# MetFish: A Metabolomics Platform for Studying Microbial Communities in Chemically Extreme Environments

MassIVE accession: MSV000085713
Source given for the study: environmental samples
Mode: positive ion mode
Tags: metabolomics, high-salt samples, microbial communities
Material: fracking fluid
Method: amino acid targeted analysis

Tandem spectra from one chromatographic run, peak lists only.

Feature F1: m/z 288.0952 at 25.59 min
{"peak_mz": [88.0222,119.9941,120.9972,121.9898,225.0484],
 "rel_int": [14,100,17,41,25]}

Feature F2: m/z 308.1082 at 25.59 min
{"peak_mz": [157.0889,158.0923,170.0968,171.1045,172.0760,173.0796,174.0922,221.0516,292.1244,293.1275],
 "rel_int": [96,16,17,25,100,15,6,7,71,23]}

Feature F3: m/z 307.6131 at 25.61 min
{"peak_mz": [157.0889,158.0923,170.0966,171.1044,172.0760,173.0798,174.0914,221.0502,292.1244,293.1278],
 "rel_int": [91,10,18,23,100,8,5,10,94,17]}

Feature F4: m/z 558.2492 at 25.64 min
{"peak_mz": [171.1044,172.0759,174.0918,279.1608,292.1245,307.1479,308.1510],
 "rel_int": [3,10,5,4,10,100,12]}

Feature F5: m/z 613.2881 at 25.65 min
{"peak_mz": [169.0888,170.0967,172.0759,174.0917,186.0917,234.0586,292.1244,307.1479,308.1512,317.1322],
 "rel_int": [7,13,9,10,7,9,6,100,11,17]}

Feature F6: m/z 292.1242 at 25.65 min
{"peak_mz": [119.9940,157.0889,158.0924,172.0760,173.0796],
 "rel_int": [61,65,5,100,8]}

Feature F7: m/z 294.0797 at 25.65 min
{"peak_mz": [119.9941,120.9983,121.9898,157.0889,158.0631,158.0924,172.0760,173.0796,220.9905,223.0063],
 "rel_int": [100,4,8,11,5,9,14,14,16,14]}

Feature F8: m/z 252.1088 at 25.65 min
{"peak_mz": [57.0701,59.9904,116.0534,170.0970,171.1045,172.1162,236.0618,237.0629,238.0582],
 "rel_int": [16,7,38,5,9,24,100,42,9]}

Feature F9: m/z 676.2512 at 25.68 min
{"peak_mz": [171.1045,172.0760,174.0917,203.0944,292.1243,307.1479,308.1510,355.0872,370.1113,371.1144],
 "rel_int": [21,12,21,35,11,100,10,9,90,12]}

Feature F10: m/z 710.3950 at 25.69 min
{"peak_mz": [57.0707,172.0760,186.0917,292.1245,292.2023,302.1871,307.1479,308.1508,376.2600,377.2634],
 "rel_int": [5,7,7,7,7,6,100,13,55,7]}

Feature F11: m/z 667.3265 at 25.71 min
{"peak_mz": [171.1045,172.0760,174.0918,186.0919,292.1245,307.1480,308.1510],
 "rel_int": [5,7,9,14,9,100,12]}

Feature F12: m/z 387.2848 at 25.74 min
{"peak_mz": [160.0758,170.0966,171.1045,174.0916,186.0917,202.0864,203.0944,234.0584,370.1113,373.0979],
 "rel_int": [8,37,59,30,7,5,29,11,100,5]}

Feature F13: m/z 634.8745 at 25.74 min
{"peak_mz": [88.0222,174.0917,186.0917,302.9179,306.1402,307.1479,308.1514,329.1300,348.9022,349.9044],
 "rel_int": [100,5,9,9,5,33,7,8,72,5]}

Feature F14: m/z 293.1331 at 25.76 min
{"peak_mz": [119.9940,156.0811,157.0889,158.0604,158.0923,172.0760,173.0794,220.9905,223.0063,293.1318],
 "rel_int": [46,6,78,3,17,100,25,8,7,12]}

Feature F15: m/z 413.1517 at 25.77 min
{"peak_mz": [135.0807,170.0966,171.1039,174.0917,227.0836,228.0867,234.0588,397.0976,399.0952,413.1526],
 "rel_int": [68,12,4,9,100,10,6,4,6,9]}

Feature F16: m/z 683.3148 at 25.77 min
{"peak_mz": [88.0222,171.1044,172.0760,186.0917,203.0944,292.1245,307.1479,308.1511,376.2599,378.1380],
 "rel_int": [26,6,8,8,4,9,100,10,7,8]}

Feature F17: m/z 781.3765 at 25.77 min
{"peak_mz": [172.0758,174.0916,186.0916,234.0587,292.1245,306.1400,307.1478,308.1512,310.1426,325.1617],
 "rel_int": [9,10,11,11,9,5,100,12,14,15]}

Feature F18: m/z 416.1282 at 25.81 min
{"peak_mz": [107.0497,135.0807,136.0841,174.0917,203.0941,227.0837,228.0870,229.0806,230.0842,379.1225],
 "rel_int": [7,100,20,10,6,29,11,42,10,5]}

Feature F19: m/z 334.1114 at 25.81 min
{"peak_mz": [163.0393,170.0965,260.1072,274.1228,275.1261,287.0946,302.1181,316.1336,319.1206,320.1242],
 "rel_int": [41,13,32,20,9,23,36,8,100,17]}

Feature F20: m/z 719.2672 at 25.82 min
{"peak_mz": [170.0967,171.1044,172.0759,174.0916,186.0918,187.0955,292.1243,306.1401,307.1478,308.1512],
 "rel_int": [4,12,14,7,43,5,10,18,100,11]}

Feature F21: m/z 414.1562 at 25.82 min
{"peak_mz": [135.0808,136.0840,170.0968,171.1026,174.0917,227.0837,228.0872,229.0805,399.0942,414.1565],
 "rel_int": [100,13,16,7,10,97,28,42,17,7]}

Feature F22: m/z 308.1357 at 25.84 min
{"peak_mz": [157.0889,158.0923,170.0966,171.1045,172.0759,172.1077,173.0795,221.0506,292.1245,293.1278],
 "rel_int": [100,17,13,25,98,9,16,8,65,19]}

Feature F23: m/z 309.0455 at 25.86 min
{"peak_mz": [157.0889,158.0923,171.1039,172.0759,172.1076,173.0797,186.0915,293.1273,294.0230,294.1224],
 "rel_int": [84,82,36,82,31,93,7,100,8,49]}

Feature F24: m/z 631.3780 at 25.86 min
{"peak_mz": [88.0222,135.0808,170.0967,172.0761,174.0916,186.0917,202.0869,292.1245,307.1479,308.1508],
 "rel_int": [8,6,6,8,17,11,5,7,100,11]}

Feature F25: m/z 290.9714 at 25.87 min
{"peak_mz": [88.0222,90.0180,119.9941,120.9986,121.9898,122.9942,123.9855,157.0889,172.0760,276.0563],
 "rel_int": [6,3,21,5,43,4,8,46,100,5]}

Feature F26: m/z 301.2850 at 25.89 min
{"peak_mz": [165.9783,166.9814,183.9888,240.2321],
 "rel_int": [100,6,19,11]}

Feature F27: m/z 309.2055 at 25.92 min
{"peak_mz": [157.0889,158.0923,170.0973,171.1044,172.0759,172.1074,173.0794,293.1271,294.0230,294.1212],
 "rel_int": [86,58,18,34,100,17,53,48,68,86]}

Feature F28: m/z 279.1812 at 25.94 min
{"peak_mz": [149.0237,157.0888,170.0963,171.1047,172.0760,174.0918,237.0461,252.0693,264.0930,265.0983],
 "rel_int": [6,47,9,18,44,4,8,39,100,12]}

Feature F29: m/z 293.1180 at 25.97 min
{"peak_mz": [119.9941,157.0890,158.0605,158.0923,172.0761,173.0796,186.0919,220.9908,223.0063,237.1122],
 "rel_int": [42,37,7,7,100,25,5,18,14,5]}

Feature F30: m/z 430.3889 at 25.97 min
{"peak_mz": [98.9849,135.0806,174.0920,227.0837,228.0869,263.0853,311.2950,312.2985,413.0782,430.3865],
 "rel_int": [18,15,6,100,7,16,97,14,19,10]}

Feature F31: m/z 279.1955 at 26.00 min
{"peak_mz": [157.0889,158.0924,170.0968,171.1043,172.0759,225.0982,237.0459,252.0691,264.0931,265.0975],
 "rel_int": [45,4,11,18,42,4,5,28,100,10]}

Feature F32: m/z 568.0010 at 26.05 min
{"peak_mz": [88.0223,157.0889,172.0760,174.0917,221.0508,289.1008,325.1703,334.0986,394.8770,522.1526],
 "rel_int": [62,27,100,9,9,20,10,47,14,8]}

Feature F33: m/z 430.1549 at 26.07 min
{"peak_mz": [88.0223,97.0654,98.9848,123.0810,174.0917,227.0837,263.0854,311.2949,312.2983,413.0783],
 "rel_int": [8,4,17,6,5,20,11,100,16,12]}

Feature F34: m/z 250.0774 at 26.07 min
{"peak_mz": [167.9939,170.0968,171.1046,235.0304,236.0618,250.0771],
 "rel_int": [19,4,8,4,100,29]}

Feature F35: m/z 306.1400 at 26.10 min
{"peak_mz": [157.0889,170.0966,171.1045,172.0759,174.0917,186.0916,221.0508,292.1244,306.1393],
 "rel_int": [78,15,52,91,5,37,8,100,5]}

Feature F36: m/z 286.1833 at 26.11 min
{"peak_mz": [88.0222,119.9941,207.0626,239.0524,256.0373],
 "rel_int": [11,100,14,5,7]}

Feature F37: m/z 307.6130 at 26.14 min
{"peak_mz": [157.0889,158.0925,170.0965,171.1045,172.0761,173.0798,221.0511,292.1246,293.1278],
 "rel_int": [97,8,17,30,98,13,7,100,15]}

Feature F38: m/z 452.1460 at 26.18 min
{"peak_mz": [174.0917,202.0694,280.0288,298.0395,327.1082,341.1110,342.1193,356.1348,357.1406,452.1462],
 "rel_int": [8,28,28,19,12,8,6,100,32,7]}

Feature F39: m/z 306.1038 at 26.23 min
{"peak_mz": [157.0889,170.0966,171.1045,172.0759,174.0916,186.0916,194.1175,221.0508,250.1802,292.1245],
 "rel_int": [59,13,36,100,6,25,4,8,3,90]}

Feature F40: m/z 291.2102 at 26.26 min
{"peak_mz": [57.0707,119.9941,121.0288,121.9898,156.1385,157.0889,172.0760,172.1154,262.1229,276.0566],
 "rel_int": [12,8,15,24,10,23,100,7,24,24]}

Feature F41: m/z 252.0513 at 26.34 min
{"peak_mz": [57.0706,167.9938,168.9968,169.9894,171.1045,236.0617,237.0626,238.0595,252.0509],
 "rel_int": [4,24,4,8,8,100,26,6,4]}

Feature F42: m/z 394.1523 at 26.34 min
{"peak_mz": [135.0808,161.0964,170.0968,171.1046,174.0915,191.1070,227.0837,252.0695,376.2591,377.1342],
 "rel_int": [34,25,24,23,19,59,100,17,13,25]}

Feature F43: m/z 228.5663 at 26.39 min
{"peak_mz": [107.0497,135.0808,136.0841,175.0592,178.0648,184.0648,190.0648,191.1068,193.0701],
 "rel_int": [6,100,32,4,4,26,8,4,13]}

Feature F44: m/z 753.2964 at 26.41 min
{"peak_mz": [107.0497,133.0651,135.0808,147.0806,161.0963,173.0964,191.1070,227.0836,283.1100,359.1422],
 "rel_int": [10,10,100,7,7,38,29,95,8,9]}

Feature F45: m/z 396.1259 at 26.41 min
{"peak_mz": [135.0807,170.0967,171.1045,174.0916,191.1069,203.0943,229.0807,234.0586,378.1382,379.1432],
 "rel_int": [14,38,65,32,27,29,21,10,100,11]}

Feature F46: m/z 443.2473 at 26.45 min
{"peak_mz": [90.0953,135.0809,174.0912,177.1389,178.1425,191.1069,208.1808,209.1883,235.0667,236.0740],
 "rel_int": [15,4,5,8,100,9,17,25,4,8]}

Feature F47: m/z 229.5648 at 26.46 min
{"peak_mz": [107.0497,135.0808,136.0842,178.0650,184.0648,190.0647,193.0702],
 "rel_int": [6,100,10,4,16,3,9]}

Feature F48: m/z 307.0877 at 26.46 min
{"peak_mz": [157.0889,170.0967,171.1044,172.0759,174.0921,186.0916,203.0945,221.0510,292.1243,293.1272],
 "rel_int": [86,21,52,100,10,12,9,8,93,10]}

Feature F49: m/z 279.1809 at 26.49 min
{"peak_mz": [149.0238,157.0889,170.0966,171.0143,171.1044,172.0759,173.0792,225.0976,264.0930,265.0963],
 "rel_int": [4,39,10,5,18,47,5,4,100,10]}

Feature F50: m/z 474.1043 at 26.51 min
{"peak_mz": [88.0222,119.9941,151.9660,170.0968,174.0915,234.0586,241.1370,256.1607,310.1432,320.1227],
 "rel_int": [27,28,23,14,23,18,13,17,14,100]}

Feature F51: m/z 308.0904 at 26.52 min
{"peak_mz": [157.0889,170.0968,171.1047,172.0760,172.1073,173.0802,174.0924,203.0938,292.1246,293.1273],
 "rel_int": [88,20,60,100,16,14,14,19,64,16]}

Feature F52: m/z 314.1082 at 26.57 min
{"peak_mz": [222.1156,223.0642,225.0435,235.1234,236.1268,250.1468,251.1502,265.1339,282.1366,314.1088],
 "rel_int": [7,6,7,100,12,45,6,18,11,47]}

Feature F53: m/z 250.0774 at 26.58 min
{"peak_mz": [167.9939,171.0916,171.1046,235.0304,236.0618,250.0764],
 "rel_int": [11,3,7,4,100,35]}

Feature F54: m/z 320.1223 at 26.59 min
{"peak_mz": [88.0223,186.0917,226.1231,241.1372,242.1405,256.1607,257.1641,271.1478,288.1506,320.1227],
 "rel_int": [46,7,8,100,9,50,5,16,10,55]}

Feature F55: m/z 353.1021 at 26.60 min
{"peak_mz": [57.0708,123.0809,174.0918,241.1372,256.1607,271.1478,288.1509,320.1227,321.1256,353.1027],
 "rel_int": [4,6,8,42,33,11,6,100,11,16]}

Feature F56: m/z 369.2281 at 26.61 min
{"peak_mz": [132.0811,160.0759,170.0968,171.1045,174.0917,175.0996,203.0945,291.1259,306.1492,355.0880],
 "rel_int": [4,12,16,100,30,5,44,8,7,19]}

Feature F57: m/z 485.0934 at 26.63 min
{"peak_mz": [88.0223,95.0863,123.0809,171.1045,174.0916,186.0916,203.0947,268.1576,274.0901,314.1087],
 "rel_int": [100,4,6,52,11,16,5,12,5,15]}

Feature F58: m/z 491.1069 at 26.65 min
{"peak_mz": [57.0708,88.0222,170.0969,171.1045,174.0917,186.0916,218.0638,234.0588,274.1711,320.1227],
 "rel_int": [5,100,5,53,12,13,5,5,11,11]}

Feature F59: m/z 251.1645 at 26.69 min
{"peak_mz": [170.0967,171.1047,236.0619,237.0624],
 "rel_int": [5,8,100,14]}

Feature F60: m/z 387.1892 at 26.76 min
{"peak_mz": [160.0754,170.0967,171.1045,174.0917,186.0918,202.0866,203.0944,234.0589,370.1113,373.0996],
 "rel_int": [7,43,53,33,7,4,25,12,100,5]}

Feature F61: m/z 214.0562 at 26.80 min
{"peak_mz": [57.0707,141.0007,156.1387,157.1422,158.0273,165.9783,166.9861,167.9901,198.9580,214.0560],
 "rel_int": [22,34,38,6,23,18,100,6,5,53]}

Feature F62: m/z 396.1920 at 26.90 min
{"peak_mz": [160.0761,170.0967,171.1045,174.0918,175.0972,186.0915,203.0944,234.0587,378.1383,379.1411],
 "rel_int": [9,34,59,40,7,9,33,11,100,9]}

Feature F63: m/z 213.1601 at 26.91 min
{"peak_mz": [57.0707,100.0761,141.0008,156.1386,158.0273,165.9783,166.9861,198.9584,213.1609],
 "rel_int": [15,3,16,30,9,18,100,4,6]}

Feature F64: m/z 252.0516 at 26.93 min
{"peak_mz": [149.0235,167.9939,170.0967,171.1043,236.0617,237.0628,238.0577],
 "rel_int": [8,10,5,7,100,27,6]}

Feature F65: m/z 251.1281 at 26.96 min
{"peak_mz": [149.0236,167.9936,170.0966,171.1043,236.0618,237.0628],
 "rel_int": [20,6,4,8,100,17]}

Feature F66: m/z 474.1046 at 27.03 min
{"peak_mz": [88.0222,97.0654,119.9940,151.9659,174.0916,210.0876,241.1370,256.1605,320.1225,321.1262],
 "rel_int": [26,18,28,22,15,31,12,16,100,8]}

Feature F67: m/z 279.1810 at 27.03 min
{"peak_mz": [149.0236,157.0889,158.0921,170.0968,171.0144,171.1044,172.0760,225.0981,264.0931,265.0962],
 "rel_int": [6,45,4,8,5,20,44,5,100,11]}

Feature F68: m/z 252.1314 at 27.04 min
{"peak_mz": [57.0708,149.0236,150.0270,167.9940,171.1044,177.0549,178.0585,236.0618,237.0623,238.0581],
 "rel_int": [5,100,17,4,6,12,3,60,27,6]}

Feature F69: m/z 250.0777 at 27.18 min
{"peak_mz": [149.0235,171.1043,177.0548,235.0305,236.0616,250.0776],
 "rel_int": [60,7,10,3,100,9]}

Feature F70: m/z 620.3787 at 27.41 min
{"peak_mz": [57.0707,63.0004,107.0264,151.0523,170.0968,171.1383,172.1418,174.0916,186.0919,234.0586],
 "rel_int": [4,13,11,5,6,100,5,15,5,7]}

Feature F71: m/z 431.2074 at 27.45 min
{"peak_mz": [98.9848,170.0965,174.0917,234.0586,252.0690,295.1236,311.2950,312.2982,340.1172,413.0771],
 "rel_int": [33,12,30,20,14,12,100,29,8,14]}

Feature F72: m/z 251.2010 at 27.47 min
{"peak_mz": [149.0236,170.0965,171.1044,236.0618,237.0620],
 "rel_int": [7,5,7,100,16]}

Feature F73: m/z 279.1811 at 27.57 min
{"peak_mz": [57.0706,149.0236,157.0889,170.0969,171.0141,171.1045,172.0759,225.0976,264.0930,265.0957],
 "rel_int": [4,8,43,11,6,17,43,9,100,9]}

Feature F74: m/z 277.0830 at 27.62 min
{"peak_mz": [57.0707,59.9911,116.0533,156.1386,171.1045,172.1157,173.1194,186.0916],
 "rel_int": [56,20,100,9,6,83,5,5]}

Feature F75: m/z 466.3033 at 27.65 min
{"peak_mz": [57.0707,109.1019,174.0918,235.1195,236.1261,291.1943,292.1972,314.1082,337.1886,375.2529],
 "rel_int": [100,4,6,11,9,84,9,9,9,29]}

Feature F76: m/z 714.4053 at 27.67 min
{"peak_mz": [57.0707,116.0532,172.1163,235.1196,291.1946,292.1966,319.1767,320.1838,337.1875,375.2526],
 "rel_int": [100,5,9,12,58,6,14,5,18,27]}

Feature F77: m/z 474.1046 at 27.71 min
{"peak_mz": [88.0222,119.9941,151.9660,174.0918,241.1372,256.1606,271.1478,320.1227,321.1260,353.1028],
 "rel_int": [26,28,22,5,13,18,4,100,10,8]}

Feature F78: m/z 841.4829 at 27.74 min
{"peak_mz": [174.0913,235.1193,236.1278,253.1293,291.1945,292.1979,319.1765,337.1866,375.2522,376.2574],
 "rel_int": [4,14,7,4,100,9,5,10,30,9]}

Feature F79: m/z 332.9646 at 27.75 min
{"peak_mz": [166.9861,170.0967,171.1046,174.0916,202.0866,203.0944,234.0586,237.0456,252.0692,332.9648],
 "rel_int": [18,23,10,31,6,9,10,8,100,14]}

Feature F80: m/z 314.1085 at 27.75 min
{"peak_mz": [57.0708,187.1121,222.1155,235.1233,236.1267,250.1468,251.1501,265.1338,282.1366,314.1088],
 "rel_int": [5,38,6,100,12,51,7,16,10,55]}

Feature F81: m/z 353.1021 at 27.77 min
{"peak_mz": [123.0809,174.0918,241.1371,256.1606,257.1639,271.1475,288.1511,320.1226,321.1255,353.1024],
 "rel_int": [6,6,43,33,3,10,6,100,10,15]}

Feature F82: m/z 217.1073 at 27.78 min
{"peak_mz": [57.0707,69.0707,89.0604,111.0446,111.1173,128.9512,155.0705,173.0812,176.9849,217.1061],
 "rel_int": [32,53,27,61,38,23,99,100,41,61]}

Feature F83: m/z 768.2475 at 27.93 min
{"peak_mz": [57.0707,88.0222,151.9660,156.1387,172.1156,256.1608,275.0945,290.1179,320.1225,321.1257],
 "rel_int": [29,13,20,27,9,6,16,33,100,7]}

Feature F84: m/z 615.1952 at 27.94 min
{"peak_mz": [57.0707,88.0221,100.0762,116.0533,156.1386,172.1157,174.0915,186.0916,279.1173,339.0628],
 "rel_int": [74,12,10,43,62,100,10,11,12,13]}

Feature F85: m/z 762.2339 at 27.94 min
{"peak_mz": [57.0707,88.0222,119.9941,151.9659,156.1385,172.1158,250.1473,314.1086,315.1118,347.0881],
 "rel_int": [18,12,5,18,16,6,5,100,9,5]}

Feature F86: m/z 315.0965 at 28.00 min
{"peak_mz": [57.0707,88.0223,156.1386,187.1122,235.1233,236.1267,250.1468,251.1501,265.1339,282.1365],
 "rel_int": [21,10,11,12,100,36,41,18,14,11]}

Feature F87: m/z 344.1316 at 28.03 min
{"peak_mz": [57.0707,105.0340,171.1043,174.0920,178.0561,221.0510,236.0742,237.0776,240.2324,329.0119],
 "rel_int": [6,6,5,4,9,8,100,11,7,4]}

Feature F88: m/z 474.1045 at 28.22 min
{"peak_mz": [57.0707,88.0222,119.9941,151.9659,174.0916,241.1372,256.1606,320.1227,321.1263,353.1025],
 "rel_int": [8,24,23,21,13,11,16,100,10,6]}

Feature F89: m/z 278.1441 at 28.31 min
{"peak_mz": [57.0707,137.0602,157.0887,165.0549,166.0581,172.0760,193.1228,221.1176,222.1209,264.0928],
 "rel_int": [28,9,7,31,5,8,12,100,25,8]}

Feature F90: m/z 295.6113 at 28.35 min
{"peak_mz": [57.0707,109.1017,165.0548,166.0582,194.1260,221.1174,222.1209,223.1230,277.0750,278.1835],
 "rel_int": [9,4,9,9,5,34,100,11,5,17]}

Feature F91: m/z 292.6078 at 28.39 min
{"peak_mz": [57.0707,165.0550,172.0760,193.1227,221.1176,277.1803],
 "rel_int": [5,13,8,6,100,13]}

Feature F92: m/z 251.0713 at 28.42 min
{"peak_mz": [167.0858,170.0973,171.1043,179.0860,195.0808,223.0757,224.0790,233.0610,236.0618,237.0635],
 "rel_int": [26,5,8,5,28,39,5,5,100,13]}

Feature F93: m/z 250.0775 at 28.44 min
{"peak_mz": [167.0858,171.1046,179.0858,186.0917,195.0808,205.0626,223.0757,233.0601,236.0617,250.0764],
 "rel_int": [42,7,9,5,52,4,58,9,100,25]}

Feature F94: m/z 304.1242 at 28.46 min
{"peak_mz": [84.0815,156.0810,157.0889,158.0923,172.0759,173.0796],
 "rel_int": [29,5,46,3,100,8]}

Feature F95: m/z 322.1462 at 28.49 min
{"peak_mz": [84.0815,85.0847,157.0889,158.0924,159.0959,170.0965,171.1044,172.0760,173.0796,322.1476],
 "rel_int": [60,11,76,27,11,11,22,75,30,100]}

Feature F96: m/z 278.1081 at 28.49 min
{"peak_mz": [57.0707,165.0549,167.0857,195.0809,221.1176,222.1208,223.0757,233.0598,251.0706,264.0932],
 "rel_int": [22,24,19,36,75,15,100,16,28,12]}

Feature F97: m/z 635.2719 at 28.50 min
{"peak_mz": [171.1044,186.0916,187.0951,235.0664,318.1400,319.1465,487.2294,635.2728],
 "rel_int": [30,100,4,3,23,5,13,4]}

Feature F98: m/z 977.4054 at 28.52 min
{"peak_mz": [174.0916,186.0917,319.1477,320.1507,341.1299,342.1331,379.1534,498.1934,498.6929,499.1925],
 "rel_int": [5,17,18,4,100,10,9,6,5,4]}

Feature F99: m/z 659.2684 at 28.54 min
{"peak_mz": [170.0966,171.1046,174.0917,186.0917,191.0949,319.1478,320.1508,341.1280,342.1318,379.1532],
 "rel_int": [10,9,20,42,9,51,12,100,11,14]}

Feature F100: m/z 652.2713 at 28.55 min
{"peak_mz": [186.0917,190.0866,202.0866,250.0536,319.1479,320.1510,333.1270,334.0724,335.1428,487.2299],
 "rel_int": [41,45,9,71,70,15,8,33,100,13]}
